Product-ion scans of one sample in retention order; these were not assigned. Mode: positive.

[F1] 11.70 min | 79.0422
52.0189	100
79.0422	12

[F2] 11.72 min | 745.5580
745.5571	100
521.3064	14
409.1834	14
633.4362	7
270.8250	2
408.3256	2
91.1213	1

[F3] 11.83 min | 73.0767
73.0766	100
56.0502	88
70.6335	5

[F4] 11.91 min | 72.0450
55.0549	100
72.0449	49
57.0580	40
55.0185	29
56.0502	7
70.0656	5
54.0345	4

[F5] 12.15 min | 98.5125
56.9655	100
57.0454	32
61.9423	12
63.0494	12

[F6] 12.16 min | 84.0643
56.0502	100
84.0638	58
67.0548	7

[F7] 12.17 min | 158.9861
84.9601	100
117.9596	59
128.0192	56
76.9334	35
151.0351	17
102.9705	15
135.9701	15
100.0246	13
158.9859	13
125.9862	11

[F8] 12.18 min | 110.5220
87.0044	100
88.0045	21
77.9992	15
96.0097	11
97.0098	11
72.9376	7
99.0140	5
90.9480	4

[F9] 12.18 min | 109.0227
86.0068	100
77.0016	13
98.0137	12
95.0119	11
70.9423	7
74.9981	7
109.0225	5
71.9407	3

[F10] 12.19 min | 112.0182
89.0023	100
98.0076	59
112.0184	9
88.0045	7
70.9424	6
107.0129	5

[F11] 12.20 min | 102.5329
56.9655	100
79.0184	33
88.0233	11
70.0132	10

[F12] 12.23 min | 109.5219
87.0044	100
77.9992	14
96.0096	10
72.9376	4
86.0067	4

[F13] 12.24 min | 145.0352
121.9662	100
62.9297	44
122.0192	31
103.9557	13
145.0350	6
97.0078	4

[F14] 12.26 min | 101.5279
56.9654	100
79.0183	46
70.0131	23
88.0235	8

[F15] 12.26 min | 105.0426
60.9583	100
81.0150	17
90.0201	8
95.0496	5
103.0542	5
105.0451	4
82.0135	4
72.0094	4
54.0671	3

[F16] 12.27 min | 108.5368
86.0068	100
95.0119	11
77.0015	10
70.9424	5

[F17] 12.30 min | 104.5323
60.9583	100
81.0148	30
90.0199	16
72.0095	8
60.0814	3
58.0658	3

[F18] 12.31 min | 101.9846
56.9655	100
79.0184	41
88.0235	23
70.0131	12

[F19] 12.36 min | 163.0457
140.0297	100
163.0456	58
139.9820	9
138.0341	7
122.0191	7
84.9601	7
116.9663	7
80.9455	4

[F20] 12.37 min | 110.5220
87.0044	100
88.0046	23
77.9992	14
96.0096	13
97.0098	12
72.9376	7
56.9655	6
88.0234	5
90.9479	4

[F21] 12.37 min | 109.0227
86.0068	100
77.0016	13
98.0138	12
95.0119	10
74.9981	8
56.9654	6
70.9424	4
88.9529	4
67.0549	4
109.0226	4

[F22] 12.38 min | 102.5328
56.9655	100
79.0184	44
88.0236	18
70.0131	12

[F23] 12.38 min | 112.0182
89.0023	100
98.0076	64
77.0135	20
56.9655	17
68.0082	14
70.9424	10
88.0048	10
70.9596	8
86.0185	5
61.0404	4

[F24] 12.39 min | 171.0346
88.9530	100
106.9634	18
97.0079	11
129.9792	8
130.0079	7
148.0182	7
147.9896	7
124.9738	6
120.0237	5
72.0450	4

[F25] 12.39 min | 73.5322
56.0502	100
57.0343	31
51.1161	4

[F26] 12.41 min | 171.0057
88.9530	100
106.9634	18
97.0079	12
148.0182	8
130.0079	8
129.9791	7
147.9896	7
120.0237	6
124.9737	5
72.0449	4

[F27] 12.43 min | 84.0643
56.0502	100
67.0549	4

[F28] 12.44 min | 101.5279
56.9655	100
79.0183	54
70.0131	18
88.0235	16

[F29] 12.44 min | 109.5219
87.0045	100
77.9992	13
96.0097	11
72.9377	5
86.0068	4

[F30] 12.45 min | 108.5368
86.0068	100
95.0121	13
77.0015	10
56.9655	8
67.0549	7
70.9425	5

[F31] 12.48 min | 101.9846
56.9655	100
79.0184	50
88.0235	23
70.0132	15

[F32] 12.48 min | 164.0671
100.0247	100
141.0244	60
118.0353	22
140.0298	20
140.9826	20
82.0142	18
141.0338	15
123.0407	12
117.9663	11
84.9602	9

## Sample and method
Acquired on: Q Exactive Plus
Run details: state: OK; setting: city: Choctaw; material: backyard soil; extract: methanol/dichloromethane/ethyl acetate/acetonitrile 1:1:1:1; method: C18 reverse phase, positive mode, Q Exactive Plus
Data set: Universtiy of Oklahoma USA soils 2019
Keywords: soil, citizen science
Accession: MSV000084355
